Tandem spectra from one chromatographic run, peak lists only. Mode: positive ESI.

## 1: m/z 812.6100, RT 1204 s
peak_mz,Relative intensity
184.057,100.0
185.032,18.3
752.523,6.0
753.623,4.6
186.097,3.3

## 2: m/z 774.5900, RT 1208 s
peak_mz,Relative intensity
184.049,100.0
185.072,22.1
390.285,15.2
186.049,7.1
385.358,5.2
650.666,4.4
745.391,3.7
756.601,3.4
649.661,2.0

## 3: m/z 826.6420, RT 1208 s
peak_mz,Relative intensity
767.462,100.0
768.585,88.2
797.002,29.0
184.137,19.5
808.590,19.3
809.511,17.1
538.774,11.6
764.645,9.1
685.188,8.8
816.823,8.2
464.429,7.8
739.705,7.5
462.231,7.5
667.750,6.5
818.073,6.4
756.731,6.3
643.543,6.3
691.675,6.3
555.253,6.1
765.634,5.9
553.552,5.2
794.756,5.2
677.964,5.1
313.789,4.7
723.593,4.7
468.224,4.6
627.517,4.2
790.607,4.0

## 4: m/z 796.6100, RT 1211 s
peak_mz,Relative intensity
184.073,100.0
185.019,15.3
736.571,12.1
737.576,3.9
186.035,2.3

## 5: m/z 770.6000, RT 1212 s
peak_mz,Relative intensity
184.080,100.0
185.073,23.4
186.049,6.9

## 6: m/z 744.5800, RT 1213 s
peak_mz,Relative intensity
184.016,100.0
185.061,15.6
603.583,5.5
186.071,4.9
503.446,3.1
504.422,2.2

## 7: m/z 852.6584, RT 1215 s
peak_mz,Relative intensity
793.625,100.0
794.731,87.7
852.646,78.2
792.825,33.4
669.599,16.2
735.674,14.7
833.790,12.9
536.366,11.7
797.061,11.2
834.756,9.4
602.110,7.4
579.728,7.3
670.616,7.1
845.865,6.9
527.937,6.9
821.953,6.6
464.550,6.5
771.814,6.5
283.330,6.2
807.641,6.2
478.522,6.1
687.120,6.0
490.697,6.0
816.780,6.0
648.532,5.9
810.129,5.7
791.707,5.5
795.684,5.5

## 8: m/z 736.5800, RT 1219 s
peak_mz,Relative intensity
184.073,100.0
185.077,24.7
186.078,10.1
125.000,3.5

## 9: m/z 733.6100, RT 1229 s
peak_mz,Relative intensity
184.067,100.0
185.072,29.4
715.603,16.2
186.071,11.3

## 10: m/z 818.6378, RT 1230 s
peak_mz,Relative intensity
760.670,100.0
759.645,16.5
184.031,14.2
759.017,4.1

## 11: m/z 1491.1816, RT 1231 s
peak_mz,Relative intensity
943.639,100.0
760.610,67.7
731.614,48.8
774.632,8.5
745.729,3.5

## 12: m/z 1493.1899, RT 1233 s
peak_mz,Relative intensity
944.715,100.0
761.589,71.7
945.756,66.9
943.803,54.0
732.652,49.1
762.597,41.6
760.637,34.9
731.619,30.5
733.620,23.1
775.616,10.0
746.686,5.2
776.653,5.0
774.664,4.6
943.066,3.7
865.770,2.3
745.756,2.2
714.702,2.2

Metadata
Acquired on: LTQ Velos ETD
Preparation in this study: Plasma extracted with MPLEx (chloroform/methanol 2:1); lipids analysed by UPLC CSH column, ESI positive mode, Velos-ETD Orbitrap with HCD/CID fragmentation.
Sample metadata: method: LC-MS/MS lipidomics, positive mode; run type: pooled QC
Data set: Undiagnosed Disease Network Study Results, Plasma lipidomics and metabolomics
